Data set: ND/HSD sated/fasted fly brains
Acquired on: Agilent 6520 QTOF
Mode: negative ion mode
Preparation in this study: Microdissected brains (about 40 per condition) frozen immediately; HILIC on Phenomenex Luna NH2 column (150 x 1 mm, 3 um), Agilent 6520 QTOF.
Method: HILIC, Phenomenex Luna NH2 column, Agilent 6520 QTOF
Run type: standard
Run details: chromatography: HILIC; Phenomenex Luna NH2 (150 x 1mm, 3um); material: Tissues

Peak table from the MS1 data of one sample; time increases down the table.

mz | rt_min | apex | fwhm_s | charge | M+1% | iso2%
94.982 | 30.02 | 6.6e2 | 26 | - | - | -
596.810 | 30.02 | 6.1e2 | 6 | - | - | -
537.807 | 30.02 | 6.1e2 | 23 | - | - | -
538.804 | 30.02 | 5.8e2 | 16 | - | - | -
319.887 | 30.02 | 5.7e2 | 18 | - | - | -
177.039 | 30.04 | 7.3e2 | 6 | - | - | -
285.098 | 30.05 | 1.4e3 | 35 | - | - | -
413.875 | 30.05 | 1.0e3 | 31 | - | - | -
254.905 | 30.07 | 6.9e2 | 19 | - | - | -
356.846 | 30.07 | 5.9e2 | 30 | - | - | -
630.793 | 30.09 | 6.4e2 | 10 | - | - | -
640.775 | 30.09 | 5.5e2 | 18 | - | - | -
807.990 | 30.09 | 5.5e2 | 58 | - | - | -
330.915 | 30.10 | 1.0e3 | 48 | - | - | -
260.918 | 30.10 | 9.4e2 | 41 | - | - | -
516.802 | 30.10 | 8.9e2 | 16 | - | - | -
353.860 | 30.10 | 6.9e2 | 9 | - | - | -
272.879 | 30.10 | 6.3e2 | 13 | - | - | -
477.844 | 30.12 | 9.7e2 | 11 | - | - | -
227.202 | 30.12 | 6.5e2 | 11 | - | - | -
313.911 | 30.12 | 5.7e2 | 25 | - | - | -
193.053 | 30.14 | 8.5e2 | 32 | - | - | -
655.797 | 30.15 | 6.3e2 | 40 | - | - | -
256.237 | 30.15 | 5.4e2 | 25 | - | - | -
655.789 | 30.17 | 7.1e2 | 11 | - | - | -
353.854 | 30.17 | 6.9e2 | 9 | - | - | -
380.906 | 30.19 | 1.4e3 | 136 | - | - | -
138.937 | 30.19 | 7.5e2 | 50 | - | - | -
212.911 | 30.19 | 6.9e2 | 12 | - | - | -
379.906 | 30.19 | 6.3e2 | 10 | - | - | -
595.791 | 30.24 | 6.4e2 | 14 | - | - | -
501.839 | 30.27 | 9.5e2 | 46 | - | - | -
435.084 | 30.29 | 1.2e3 | 19 | - | - | -
968.008 | 30.30 | 1.2e3 | 8 | - | - | -
120.038 | 30.30 | 1.1e3 | 13 | - | - | -
441.871 | 30.30 | 9.1e2 | 39 | - | - | -
417.077 | 30.30 | 6.2e2 | 12 | - | - | -
259.920 | 30.32 | 1.1e3 | 31 | - | - | -
354.855 | 30.32 | 8.2e2 | 129 | - | - | -
195.035 | 30.32 | 6.8e2 | 6 | - | - | -
173.076 | 30.32 | 6.8e2 | 17 | - | - | -
314.903 | 30.34 | 9.4e2 | 48 | - | - | -
287.913 | 30.34 | 8.8e2 | 14 | - | - | -
233.042 | 30.34 | 8.4e2 | 7 | - | - | -
371.865 | 30.34 | 5.4e2 | 6 | - | - | -
293.177 | 30.35 | 7.9e2 | 23 | - | - | -
657.794 | 30.35 | 7.4e2 | 60 | - | - | -
537.810 | 30.37 | 6.1e2 | 15 | - | - | -
502.837 | 30.37 | 5.9e2 | 62 | - | - | -
596.812 | 30.39 | 8.1e2 | 17 | - | - | -
173.077 | 30.40 | 6.5e2 | 17 | - | - | -
413.859 | 30.42 | 9.9e2 | 9 | - | - | -
958.970 | 30.42 | 8.2e2 | 32 | - | - | -
554.816 | 30.42 | 6.1e2 | 38 | - | - | -
293.891 | 30.44 | 1.4e3 | 101 | - | - | -
639.781 | 30.47 | 6.4e2 | 24 | - | - | -
235.181 | 30.49 | 1.1e3 | 76 | - | - | -
596.804 | 30.50 | 6.5e2 | 6 | 1 | 50 | -
272.881 | 30.50 | 5.9e2 | 23 | - | - | -
434.971 | 30.52 | 9.5e2 | 86 | - | - | -
176.931 | 30.52 | 8.8e2 | 19 | - | - | -
356.992 | 30.54 | 8.0e2 | 13 | - | - | -
254.902 | 30.54 | 5.5e2 | 5 | - | - | -
276.882 | 30.54 | 5.4e2 | 12 | - | - | -
260.919 | 30.55 | 1.1e3 | 16 | - | - | -
177.041 | 30.55 | 1.0e3 | 43 | - | - | -
983.989 | 30.55 | 8.4e2 | 21 | - | - | -
138.939 | 30.55 | 6.7e2 | 8 | - | - | -
455.832 | 30.57 | 1.0e3 | 13 | - | - | -
311.907 | 30.57 | 8.8e2 | 10 | - | - | -
214.915 | 30.57 | 8.2e2 | 10 | - | - | -
330.988 | 30.57 | 5.5e2 | 8 | - | - | -
193.056 | 30.59 | 1.0e3 | 14 | - | - | -
399.862 | 30.59 | 8.0e2 | 21 | - | - | -
682.790 | 30.60 | 6.4e2 | 28 | - | - | -
339.897 | 30.62 | 6.5e2 | 35 | - | - | -
168.963 | 30.62 | 5.7e2 | 36 | - | - | -
372.867 | 30.62 | 5.4e2 | 15 | - | - | -
1030.011 | 30.64 | 8.7e2 | 19 | - | - | -
1015.976 | 30.64 | 7.6e2 | 11 | - | - | -
212.914 | 30.64 | 5.5e2 | 14 | - | - | -
442.870 | 30.65 | 6.4e2 | 68 | - | - | -
596.815 | 30.65 | 6.0e2 | 11 | - | - | -
807.990 | 30.65 | 5.3e2 | 27 | - | - | -
205.159 | 30.67 | 6.2e2 | 52 | - | - | -
134.971 | 30.67 | 5.5e2 | 8 | - | - | -
294.890 | 30.69 | 1.1e3 | 125 | - | - | -
579.816 | 30.69 | 1.1e3 | 133 | - | - | -
196.903 | 30.69 | 9.1e2 | 40 | - | - | -
173.073 | 30.70 | 6.1e2 | 9 | - | - | -
958.972 | 30.72 | 7.5e2 | 10 | - | - | -
276.929 | 30.72 | 5.9e2 | 23 | - | - | -
176.929 | 30.72 | 5.8e2 | 11 | - | - | -
537.805 | 30.74 | 5.8e2 | 29 | - | - | -
330.981 | 30.74 | 5.5e2 | 12 | - | - | -
115.076 | 30.75 | 7.6e2 | 77 | - | - | -
455.836 | 30.77 | 1.2e3 | 34 | - | - | -
594.775 | 30.77 | 1.1e3 | 30 | - | - | -
247.049 | 30.77 | 8.5e2 | 14 | - | - | -
560.806 | 30.77 | 5.8e2 | 69 | - | - | -
553.818 | 30.80 | 6.2e2 | 43 | - | - | -
293.175 | 30.82 | 7.2e2 | 14 | - | - | -
314.898 | 30.82 | 6.3e2 | 20 | - | - | -
256.236 | 30.82 | 5.6e2 | 36 | - | - | -
259.918 | 30.84 | 9.9e2 | 9 | - | - | -
311.906 | 30.85 | 9.5e2 | 23 | - | - | -
161.026 | 30.85 | 7.0e2 | 18 | - | - | -
596.804 | 30.85 | 6.4e2 | 14 | - | - | -
205.161 | 30.85 | 5.4e2 | 6 | - | - | -
214.913 | 30.87 | 1.1e3 | 34 | - | - | -
374.854 | 30.87 | 7.9e2 | 66 | - | - | -
150.936 | 30.89 | 1.2e3 | 46 | - | - | -
435.083 | 30.89 | 1.0e3 | 16 | - | - | -
501.838 | 30.89 | 6.5e2 | 13 | - | - | -
595.787 | 30.89 | 6.5e2 | 30 | - | - | -
193.057 | 30.90 | 7.0e2 | 8 | - | - | -
173.078 | 30.90 | 6.4e2 | 29 | - | - | -
417.073 | 30.90 | 5.3e2 | 30 | - | - | -
212.919 | 30.92 | 5.6e2 | 6 | - | - | -
176.928 | 30.92 | 5.5e2 | 12 | - | - | -
499.843 | 30.94 | 7.6e2 | 30 | - | - | -
209.068 | 30.94 | 7.2e2 | 18 | - | - | -
580.812 | 30.95 | 8.3e2 | 102 | - | - | -
174.060 | 30.95 | 6.3e2 | 30 | - | - | -
165.019 | 30.97 | 8.2e2 | 34 | - | - | -
380.910 | 31.00 | 7.7e2 | 11 | - | - | -
176.931 | 31.00 | 5.6e2 | 24 | - | - | -
520.848 | 31.04 | 8.2e2 | 30 | - | - | -
208.072 | 31.05 | 1.3e3 | 6 | - | - | -
356.994 | 31.05 | 1.2e3 | 111 | - | - | -
152.931 | 31.05 | 8.7e2 | 75 | - | - | -
212.912 | 31.05 | 7.2e2 | 27 | - | - | -
260.922 | 31.05 | 7.2e2 | 6 | - | - | -
116.998 | 31.05 | 5.5e2 | 29 | - | - | -
177.041 | 31.07 | 1.0e3 | 31 | - | - | -
165.021 | 31.07 | 8.7e2 | 6 | - | - | -
594.769 | 31.09 | 9.1e2 | 8 | - | - | -
138.937 | 31.09 | 8.6e2 | 53 | - | - | -
371.867 | 31.09 | 5.9e2 | 50 | - | - | -
655.797 | 31.09 | 5.4e2 | 29 | - | - | -
259.923 | 31.10 | 9.8e2 | 18 | - | - | -
196.904 | 31.10 | 7.9e2 | 12 | - | - | -
330.910 | 31.10 | 7.8e2 | 8 | - | - | -
209.934 | 31.10 | 5.8e2 | 32 | - | - | -
209.069 | 31.12 | 8.6e2 | 5 | - | - | -
490.799 | 31.15 | 7.8e2 | 39 | - | - | -
259.920 | 31.19 | 9.8e2 | 63 | - | - | -
1030.011 | 31.19 | 7.8e2 | 34 | - | - | -
283.262 | 31.20 | 1.2e3 | 20 | - | - | -
165.019 | 31.20 | 1.0e3 | 7 | - | - | -
364.887 | 31.20 | 7.6e2 | 7 | - | - | -
478.840 | 31.20 | 6.8e2 | 29 | - | - | -
353.859 | 31.20 | 6.8e2 | 32 | - | - | -
595.779 | 31.20 | 5.4e2 | 12 | - | - | -
235.184 | 31.22 | 7.7e2 | 14 | - | - | -
430.833 | 31.25 | 1.2e3 | 52 | - | - | -
413.874 | 31.25 | 8.0e2 | 14 | - | - | -
441.872 | 31.25 | 7.8e2 | 51 | - | - | -
195.032 | 31.25 | 5.4e2 | 17 | - | - | -
691.975 | 31.27 | 1.1e3 | 109 | - | - | -
233.047 | 31.27 | 9.0e2 | 38 | - | - | -
958.973 | 31.27 | 7.6e2 | 29 | - | - | -
1042.039 | 31.27 | 6.2e2 | 53 | - | - | -
214.916 | 31.29 | 8.4e2 | 12 | - | - | -
417.076 | 31.29 | 7.2e2 | 13 | - | - | -
196.908 | 31.29 | 6.4e2 | 5 | - | - | -
205.160 | 31.29 | 5.8e2 | 21 | - | - | -
552.818 | 31.30 | 1.2e3 | 83 | - | - | -
554.817 | 31.30 | 5.6e2 | 25 | - | - | -
984.000 | 31.32 | 9.1e2 | 58 | - | - | -
168.965 | 31.32 | 5.4e2 | 12 | - | - | -
318.887 | 31.34 | 1.3e3 | 91 | - | - | -
399.861 | 31.34 | 8.8e2 | 33 | - | - | -
257.923 | 31.35 | 1.2e3 | 12 | - | - | -
193.054 | 31.35 | 1.0e3 | 48 | - | - | -
596.802 | 31.35 | 5.7e2 | 7 | - | - | -
638.780 | 31.37 | 8.2e2 | 24 | - | - | -
287.913 | 31.37 | 7.5e2 | 49 | - | - | -
205.158 | 31.37 | 5.4e2 | 11 | - | - | -
594.775 | 31.39 | 1.1e3 | 44 | - | - | -
227.199 | 31.39 | 6.2e2 | 5 | - | - | -
120.039 | 31.40 | 8.7e2 | 47 | - | - | -
339.897 | 31.40 | 6.4e2 | 20 | - | - | -
173.075 | 31.40 | 5.9e2 | 11 | - | - | -
247.049 | 31.42 | 9.0e2 | 26 | - | - | -
434.971 | 31.42 | 5.5e2 | 45 | - | - | -
212.916 | 31.44 | 5.8e2 | 10 | - | - | -
141.017 | 31.44 | 5.3e2 | 44 | - | - | -
285.047 | 31.45 | 1.1e3 | 51 | - | - | -
121.028 | 31.45 | 8.4e2 | 4 | - | - | -
356.846 | 31.45 | 5.8e2 | 17 | - | - | -
177.041 | 31.47 | 9.8e2 | 41 | - | - | -
358.878 | 31.47 | 9.3e2 | 48 | - | - | -
196.901 | 31.47 | 6.5e2 | 17 | - | - | -
417.071 | 31.47 | 6.2e2 | 9 | - | - | -
198.954 | 31.47 | 5.4e2 | 30 | - | - | -
205.161 | 31.49 | 6.6e2 | 30 | - | - | -
209.066 | 31.50 | 7.4e2 | 23 | - | - | -
247.046 | 31.50 | 6.9e2 | 5 | - | - | -
134.974 | 31.50 | 5.8e2 | 8 | - | - | -
